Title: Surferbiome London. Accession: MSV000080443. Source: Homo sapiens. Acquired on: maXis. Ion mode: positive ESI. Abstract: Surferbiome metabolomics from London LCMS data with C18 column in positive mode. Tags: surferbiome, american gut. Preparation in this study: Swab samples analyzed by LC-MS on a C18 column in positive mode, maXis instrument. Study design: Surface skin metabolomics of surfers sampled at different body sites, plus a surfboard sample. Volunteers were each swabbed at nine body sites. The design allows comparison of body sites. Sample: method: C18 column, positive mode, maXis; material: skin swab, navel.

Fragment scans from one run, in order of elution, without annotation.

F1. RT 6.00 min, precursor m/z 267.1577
BEGIN PEAKS
89.0612 ... 21
90.0526 ... 26
93.0712 ... 28
107.0290 ... 24
127.0318 ... 30
156.0944 ... 16
165.1276 ... 27
167.0721 ... 21
191.1099 ... 19
193.1323 ... 19
197.0695 ... 27
207.1864 ... 20
217.0877 ... 21
227.0673 ... 19
231.1413 ... 22
244.1827 ... 26
249.1530 ... 23
250.0449 ... 22
251.1589 ... 17
267.1574 ... 100
END PEAKS

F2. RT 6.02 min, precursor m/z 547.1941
BEGIN PEAKS
233.0800 ... 13
234.0827 ... 4
337.1074 ... 100
337.1579 ... 4
338.1090 ... 23
339.1142 ... 7
END PEAKS

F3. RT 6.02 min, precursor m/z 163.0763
BEGIN PEAKS
98.9866 ... 32
104.8541 ... 49
105.0353 ... 100
105.0618 ... 46
106.0401 ... 49
113.9742 ... 23
119.9846 ... 54
146.0777 ... 9
163.0771 ... 82
END PEAKS

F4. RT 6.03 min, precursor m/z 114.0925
BEGIN PEAKS
97.0657 ... 20
114.0929 ... 100
END PEAKS

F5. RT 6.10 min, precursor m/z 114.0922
BEGIN PEAKS
90.9490 ... 17
114.0939 ... 100
END PEAKS

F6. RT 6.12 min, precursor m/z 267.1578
BEGIN PEAKS
105.0659 ... 14
128.1658 ... 1
133.0912 ... 12
138.0488 ... 5
147.1175 ... 9
165.1302 ... 9
179.1964 ... 1
191.1100 ... 11
192.9998 ... 12
209.1253 ... 12
212.1401 ... 12
233.2162 ... 11
243.0565 ... 11
243.1030 ... 16
249.1547 ... 12
263.0763 ... 16
264.1640 ... 13
267.1603 ... 100
END PEAKS

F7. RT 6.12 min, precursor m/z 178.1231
BEGIN PEAKS
91.0571 ... 23
97.9924 ... 21
105.0354 ... 20
107.8512 ... 11
119.0543 ... 22
119.0702 ... 13
133.0683 ... 8
178.1243 ... 100
END PEAKS

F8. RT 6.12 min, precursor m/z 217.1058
BEGIN PEAKS
105.0338 ... 100
131.0011 ... 42
139.0831 ... 43
151.9450 ... 45
158.0476 ... 63
160.9932 ... 49
178.9966 ... 46
183.1039 ... 44
195.0504 ... 89
197.0165 ... 46
199.1035 ... 55
200.0752 ... 39
201.1113 ... 55
208.0630 ... 37
215.0315 ... 55
217.1089 ... 32
END PEAKS

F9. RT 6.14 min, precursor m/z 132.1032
BEGIN PEAKS
80.9927 ... 16
86.0976 ... 100
98.0120 ... 17
113.0592 ... 12
132.1038 ... 58
END PEAKS

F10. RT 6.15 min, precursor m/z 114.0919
BEGIN PEAKS
97.0618 ... 14
108.9564 ... 16
114.0928 ... 100
END PEAKS

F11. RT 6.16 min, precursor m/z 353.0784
BEGIN PEAKS
117.0828 ... 68
132.0976 ... 48
135.0798 ... 63
178.0802 ... 39
181.8241 ... 58
183.0189 ... 68
183.1077 ... 53
209.1106 ... 70
226.0108 ... 52
227.1329 ... 41
233.9298 ... 6
247.0923 ... 46
249.0429 ... 47
267.0534 ... 45
269.0321 ... 37
290.1213 ... 55
291.1651 ... 51
294.2293 ... 31
331.2226 ... 67
331.3058 ... 28
331.3348 ... 12
335.2069 ... 55
351.2113 ... 83
353.0744 ... 100
END PEAKS

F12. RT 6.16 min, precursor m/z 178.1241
BEGIN PEAKS
110.8778 ... 27
121.0609 ... 22
127.0047 ... 7
142.9804 ... 21
143.1016 ... 16
171.9556 ... 20
178.1240 ... 100
END PEAKS

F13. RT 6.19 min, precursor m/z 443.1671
BEGIN PEAKS
86.0977 ... 21
98.9213 ... 13
130.1595 ... 11
132.1114 ... 17
133.0865 ... 17
157.1192 ... 17
163.0750 ... 12
172.0522 ... 12
233.0794 ... 100
234.0824 ... 41
235.1659 ... 17
242.1274 ... 15
255.1217 ... 15
299.0466 ... 13
303.0406 ... 16
305.0232 ... 11
319.0613 ... 14
323.2221 ... 16
337.1023 ... 13
351.1924 ... 12
359.2474 ... 12
363.3150 ... 15
377.1895 ... 16
380.1332 ... 12
384.1591 ... 13
385.1923 ... 13
399.2622 ... 15
400.1007 ... 20
401.1650 ... 14
405.0224 ... 12
409.1214 ... 19
419.1757 ... 14
421.1951 ... 11
423.2211 ... 17
437.1916 ... 16
441.3602 ... 12
END PEAKS

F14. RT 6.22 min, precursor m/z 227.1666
BEGIN PEAKS
85.0681 ... 18
95.0475 ... 18
100.0895 ... 11
105.0396 ... 28
106.0383 ... 15
109.1144 ... 26
117.0982 ... 22
121.0985 ... 16
123.0819 ... 20
127.0769 ... 30
127.1077 ... 17
133.1007 ... 14
139.1091 ... 23
149.0610 ... 100
149.0821 ... 26
150.0667 ... 29
150.1374 ... 20
153.0942 ... 17
167.1418 ... 6
174.1370 ... 17
180.0013 ... 20
191.1378 ... 16
208.9905 ... 23
209.1084 ... 21
209.1831 ... 26
211.1000 ... 42
211.1254 ... 13
212.1057 ... 26
END PEAKS

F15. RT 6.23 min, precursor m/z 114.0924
BEGIN PEAKS
90.0150 ... 7
92.0004 ... 23
106.9654 ... 17
107.9648 ... 18
114.0920 ... 100
END PEAKS

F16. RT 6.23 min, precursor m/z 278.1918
BEGIN PEAKS
105.0721 ... 52
117.0668 ... 23
127.1126 ... 19
129.9363 ... 2
149.0223 ... 54
149.0451 ... 24
155.0853 ... 19
177.0660 ... 13
179.0909 ... 55
182.1436 ... 33
187.1407 ... 19
191.0853 ... 18
192.0993 ... 34
193.0247 ... 24
201.0438 ... 20
203.0953 ... 21
205.0917 ... 26
209.1512 ... 17
218.1113 ... 22
233.1383 ... 13
233.1559 ... 22
237.1519 ... 18
243.2922 ... 2
274.9238 ... 18
278.1953 ... 100
END PEAKS

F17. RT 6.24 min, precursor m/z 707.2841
BEGIN PEAKS
99.9423 ... 17
163.0829 ... 15
209.0822 ... 11
267.0572 ... 18
286.0629 ... 10
319.0369 ... 15
319.9074 ... 15
337.1101 ... 11
349.1804 ... 12
352.2442 ... 10
363.1808 ... 14
365.1360 ... 100
366.1378 ... 42
367.1325 ... 20
370.0433 ... 10
372.0804 ... 11
381.3090 ... 18
393.1889 ... 15
396.0716 ... 10
408.0571 ... 17
409.0489 ... 26
451.0395 ... 11
453.1147 ... 17
458.3131 ... 12
465.0189 ... 17
493.1584 ... 12
513.1651 ... 11
524.1251 ... 10
526.5764 ... 12
545.2129 ... 12
549.1608 ... 12
632.2128 ... 17
672.3878 ... 11
682.8976 ... 11
705.1484 ... 11
705.4326 ... 16
END PEAKS

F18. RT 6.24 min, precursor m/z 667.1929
BEGIN PEAKS
186.1359 ... 20
213.1171 ... 18
242.1866 ... 17
249.0371 ... 11
268.0554 ... 24
269.9791 ... 18
278.9928 ... 17
314.3144 ... 10
337.1035 ... 16
338.1072 ... 14
349.1692 ... 9
351.1261 ... 21
351.2301 ... 13
353.0807 ... 100
354.0880 ... 20
354.1195 ... 19
355.0866 ... 20
356.3263 ... 11
365.1344 ... 19
366.1379 ... 20
371.0956 ... 14
371.1530 ... 12
395.2294 ... 17
439.2585 ... 26
455.8312 ... 12
465.0017 ... 12
470.0866 ... 21
470.9404 ... 13
503.2124 ... 15
552.1322 ... 11
571.1642 ... 11
577.1802 ... 19
628.1907 ... 13
631.2785 ... 20
642.1733 ... 13
647.2813 ... 18
END PEAKS

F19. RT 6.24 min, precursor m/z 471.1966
BEGIN PEAKS
141.0972 ... 39
141.1137 ... 14
181.0828 ... 41
204.0596 ... 38
227.9940 ... 28
232.0914 ... 16
233.0782 ... 100
234.0154 ... 23
242.2948 ... 19
252.1272 ... 22
261.1122 ... 58
261.1340 ... 47
262.1165 ... 57
263.1635 ... 37
265.1116 ... 17
265.1407 ... 43
275.0952 ... 27
285.0786 ... 35
298.0475 ... 15
309.0258 ... 29
310.0365 ... 37
320.9714 ... 28
337.1037 ... 32
349.2398 ... 19
364.8458 ... 28
372.2837 ... 17
393.2007 ... 27
403.2008 ... 17
408.1454 ... 16
410.1720 ... 35
415.1106 ... 35
440.9683 ... 28
442.1839 ... 26
467.2506 ... 11
469.0829 ... 21
469.3499 ... 27
END PEAKS

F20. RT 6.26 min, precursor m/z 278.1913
BEGIN PEAKS
91.0569 ... 20
95.0859 ... 9
105.0290 ... 19
105.0718 ... 40
133.0886 ... 24
149.0229 ... 100
150.0284 ... 22
155.0865 ... 27
170.1252 ... 17
177.0787 ... 16
178.0774 ... 22
179.0910 ... 25
191.0894 ... 45
193.1374 ... 5
203.0972 ... 18
204.0930 ... 25
205.0815 ... 28
205.1081 ... 32
206.0687 ... 19
206.1058 ... 23
216.0925 ... 25
218.1112 ... 19
231.1195 ... 16
233.1346 ... 44
249.1430 ... 21
256.9789 ... 20
END PEAKS

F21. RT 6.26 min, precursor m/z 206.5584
BEGIN PEAKS
105.0356 ... 100
106.0378 ... 65
109.0661 ... 54
115.0332 ... 46
125.1342 ... 35
149.0936 ... 60
160.9883 ... 45
165.1144 ... 38
176.0275 ... 47
193.0020 ... 41
194.0723 ... 78
195.0538 ... 53
195.0760 ... 17
204.2351 ... 17
END PEAKS

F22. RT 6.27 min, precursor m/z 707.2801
BEGIN PEAKS
181.0528 ... 14
197.0160 ... 21
205.0825 ... 19
209.0730 ... 16
230.1384 ... 11
337.1056 ... 15
347.1874 ... 10
354.0810 ... 14
365.1350 ... 100
365.1837 ... 16
366.1415 ... 40
367.1492 ... 15
367.1759 ... 30
371.1557 ... 12
387.1447 ... 12
391.9855 ... 15
392.1635 ... 13
394.0474 ... 11
395.0764 ... 15
396.0664 ... 13
396.1772 ... 14
408.0659 ... 38
409.0590 ... 17
447.0069 ... 23
463.9677 ... 14
483.1476 ... 12
518.1877 ... 15
529.1415 ... 16
565.2157 ... 10
566.1944 ... 14
597.2165 ... 10
665.2090 ... 14
665.2552 ... 12
680.1968 ... 21
691.1382 ... 10
701.0453 ... 15
END PEAKS

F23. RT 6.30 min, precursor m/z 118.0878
BEGIN PEAKS
100.0158 ... 10
102.0358 ... 9
118.0869 ... 100
END PEAKS

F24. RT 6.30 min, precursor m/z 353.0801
BEGIN PEAKS
77.0070 ... 43
111.0643 ... 20
114.0910 ... 43
119.0572 ... 38
149.1304 ... 45
174.9509 ... 33
223.0831 ... 38
248.8080 ... 42
270.1782 ... 57
295.2912 ... 19
299.1879 ... 40
311.0628 ... 26
317.1790 ... 26
328.2019 ... 33
331.0350 ... 43
331.3043 ... 29
334.0765 ... 26
334.3018 ... 39
335.0858 ... 46
351.1703 ... 44
351.2129 ... 34
353.0837 ... 100
END PEAKS

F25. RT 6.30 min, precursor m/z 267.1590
BEGIN PEAKS
109.0581 ... 100
111.0790 ... 49
131.0831 ... 58
143.0685 ... 36
146.1066 ... 81
149.0649 ... 77
151.1252 ... 64
167.1647 ... 53
169.0875 ... 68
169.2064 ... 78
177.0898 ... 63
179.1432 ... 73
183.0703 ... 81
183.1053 ... 60
188.0009 ... 67
191.1320 ... 47
197.0054 ... 64
203.1433 ... 64
207.1865 ... 45
209.0850 ... 47
221.1485 ... 99
227.2231 ... 52
227.2471 ... 49
249.1437 ... 60
249.2127 ... 59
250.1519 ... 89
END PEAKS

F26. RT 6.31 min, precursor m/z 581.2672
BEGIN PEAKS
149.8206 ... 27
165.0893 ... 17
223.1038 ... 15
225.1036 ... 22
239.0597 ... 18
242.2885 ... 18
249.1468 ... 16
253.1888 ... 17
260.1280 ... 24
261.1035 ... 23
265.1400 ... 43
265.1694 ... 17
266.1774 ... 18
267.1234 ... 25
267.1600 ... 85
268.1663 ... 18
269.1728 ... 19
281.1718 ... 16
337.1045 ... 100
338.1083 ... 40
339.0984 ... 16
353.0503 ... 20
365.1355 ... 29
365.1874 ... 17
381.1380 ... 20
407.9043 ... 17
435.0978 ... 17
450.1320 ... 20
497.3166 ... 19
524.9307 ... 16
531.9909 ... 21
539.2045 ... 18
544.1781 ... 16
557.2679 ... 16
559.1277 ... 20
577.3328 ... 25
END PEAKS

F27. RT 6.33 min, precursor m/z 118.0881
BEGIN PEAKS
77.6922 ... 6
97.5206 ... 10
100.7007 ... 12
108.5231 ... 9
109.5548 ... 10
118.0871 ... 100
END PEAKS

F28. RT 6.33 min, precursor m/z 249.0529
BEGIN PEAKS
88.0044 ... 56
94.0653 ... 100
100.9503 ... 85
110.8716 ... 24
169.0434 ... 85
177.1187 ... 10
203.1630 ... 45
207.1205 ... 92
220.1797 ... 61
233.1548 ... 69
243.0470 ... 98
247.1294 ... 53
END PEAKS

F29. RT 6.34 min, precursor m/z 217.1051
BEGIN PEAKS
105.0347 ... 100
155.1024 ... 30
160.9950 ... 31
162.9050 ... 24
179.0083 ... 34
183.1051 ... 19
195.0474 ... 41
197.0097 ... 33
198.1452 ... 23
199.1342 ... 25
201.1140 ... 39
202.8826 ... 8
204.0565 ... 14
215.0315 ... 27
215.0714 ... 44
217.1064 ... 60
END PEAKS

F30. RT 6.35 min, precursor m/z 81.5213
BEGIN PEAKS
79.0235 ... 100
79.0950 ... 53
END PEAKS

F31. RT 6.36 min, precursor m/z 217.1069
BEGIN PEAKS
105.0346 ... 100
111.0810 ... 26
127.1034 ... 28
148.9579 ... 20
160.9900 ... 27
179.0020 ... 39
181.0558 ... 14
182.8899 ... 8
183.0970 ... 15
188.1316 ... 20
195.0508 ... 26
197.0163 ... 5
204.0650 ... 30
207.0404 ... 28
217.1045 ... 34
END PEAKS

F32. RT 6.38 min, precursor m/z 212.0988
BEGIN PEAKS
105.0350 ... 31
106.0380 ... 5
123.1080 ... 6
125.9898 ... 7
149.0607 ... 100
150.0629 ... 5
150.0809 ... 4
151.1079 ... 5
153.0864 ... 8
160.9938 ... 5
171.1054 ... 7
175.1479 ... 6
183.1589 ... 7
194.1224 ... 8
195.1013 ... 10
195.1736 ... 7
200.0610 ... 7
212.1014 ... 7
END PEAKS

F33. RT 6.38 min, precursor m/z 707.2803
BEGIN PEAKS
165.0891 ... 17
179.0472 ... 7
199.1679 ... 8
227.2049 ... 12
261.1868 ... 13
293.0406 ... 16
319.1927 ... 11
320.9495 ... 8
337.1002 ... 10
345.1611 ... 12
346.0703 ... 11
348.8568 ... 11
365.1376 ... 100
366.1353 ... 21
367.1472 ... 9
368.1436 ... 10
391.0351 ... 12
395.0473 ... 13
396.0750 ... 12
399.0993 ... 12
401.2029 ... 11
407.0853 ... 9
409.0474 ... 14
410.0708 ... 13
411.0374 ... 13
426.9137 ... 8
441.2683 ... 8
454.8972 ... 9
483.0698 ... 8
496.1774 ... 10
502.0440 ... 9
587.4062 ... 9
604.4777 ... 10
607.4186 ... 8
666.8980 ... 13
673.0519 ... 10
END PEAKS

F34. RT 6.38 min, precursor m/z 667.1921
BEGIN PEAKS
168.0678 ... 21
205.0971 ... 30
217.1754 ... 30
225.9034 ... 28
226.9773 ... 29
227.1360 ... 34
233.9603 ... 22
260.9491 ... 24
288.9207 ... 22
293.1359 ... 24
328.1116 ... 25
337.1018 ... 60
349.1733 ... 27
349.2010 ... 23
351.1216 ... 23
353.0772 ... 100
353.1433 ... 22
354.1826 ... 28
355.1110 ... 31
355.2908 ... 22
356.2845 ... 25
357.1217 ... 27
357.1480 ... 32
359.0514 ... 31
365.1491 ... 32
395.0550 ... 32
407.0572 ... 30
433.0390 ... 33
472.0101 ... 23
488.0502 ... 28
538.0598 ... 25
559.2823 ... 25
563.9413 ... 25
592.1565 ... 23
593.0372 ... 36
631.3025 ... 24
END PEAKS

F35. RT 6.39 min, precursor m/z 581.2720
BEGIN PEAKS
105.0353 ... 32
149.0671 ... 46
200.8011 ... 38
203.0950 ... 26
232.1304 ... 48
242.2821 ... 24
251.1335 ... 36
261.1065 ... 31
265.1219 ... 53
265.1440 ... 64
266.1454 ... 38
267.1172 ... 79
267.1549 ... 56
268.1620 ... 42
268.9605 ... 38
269.0616 ... 49
269.9623 ... 33
299.1154 ... 26
302.2487 ... 32
317.3096 ... 51
319.1039 ... 26
337.1042 ... 100
338.1065 ... 32
339.1090 ... 26
352.7549 ... 28
357.0128 ... 30
365.1345 ... 35
372.0300 ... 25
373.0583 ... 32
396.0869 ... 35
418.1287 ... 25
435.0724 ... 31
469.0262 ... 36
487.0758 ... 48
535.2415 ... 31
547.6749 ... 45
END PEAKS

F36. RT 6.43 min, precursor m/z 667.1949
BEGIN PEAKS
102.0656 ... 29
130.1558 ... 31
137.0320 ... 43
160.9897 ... 40
203.1286 ... 32
213.0758 ... 36
229.0481 ... 33
259.3136 ... 34
284.9838 ... 29
303.2166 ... 41
317.8405 ... 25
325.1615 ... 43
337.1062 ... 84
338.1062 ... 27
351.1344 ... 31
352.1722 ... 34
353.0746 ... 88
354.0794 ... 100
355.0842 ... 33
355.2753 ... 24
356.0888 ... 30
376.9534 ... 25
402.9680 ... 28
411.0973 ... 27
423.1181 ... 32
434.0855 ... 40
435.9761 ... 25
455.1849 ... 24
543.2079 ... 42
577.3790 ... 23
607.2560 ... 27
629.3152 ... 32
631.1068 ... 35
632.3058 ... 45
664.3173 ... 29
665.2450 ... 26
END PEAKS

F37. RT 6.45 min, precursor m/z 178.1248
BEGIN PEAKS
91.0588 ... 46
119.0510 ... 28
132.0885 ... 34
135.0706 ... 29
136.9298 ... 32
139.0196 ... 23
143.0778 ... 21
178.1232 ... 100
END PEAKS

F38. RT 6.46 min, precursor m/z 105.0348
BEGIN PEAKS
102.6530 ... 2
105.0352 ... 100
END PEAKS

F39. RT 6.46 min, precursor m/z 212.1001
BEGIN PEAKS
85.0733 ... 11
95.0511 ... 8
105.0342 ... 81
105.0500 ... 12
106.0367 ... 13
111.0767 ... 12
121.1024 ... 10
127.0361 ... 6
130.9190 ... 4
135.1191 ... 13
146.0607 ... 9
147.1173 ... 11
149.0610 ... 100
150.0641 ... 30
150.0979 ... 10
151.0590 ... 10
152.0109 ... 7
152.1898 ... 8
153.0936 ... 5
155.0751 ... 12
163.0317 ... 8
169.1286 ... 6
187.9733 ... 8
195.1234 ... 7
197.0162 ... 11
197.2311 ... 3
END PEAKS

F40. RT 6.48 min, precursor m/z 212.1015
BEGIN PEAKS
85.9115 ... 6
89.0649 ... 3
99.0459 ... 7
103.9076 ... 4
105.0355 ... 31
106.0379 ... 14
109.0995 ... 4
116.1040 ... 7
133.0980 ... 5
135.1238 ... 6
147.9093 ... 8
149.0612 ... 100
149.9446 ... 5
150.0660 ... 19
158.0300 ... 8
158.9559 ... 3
167.0771 ... 5
171.1043 ... 7
175.1558 ... 8
181.0049 ... 4
194.0975 ... 4
194.1197 ... 7
212.1051 ... 4
END PEAKS
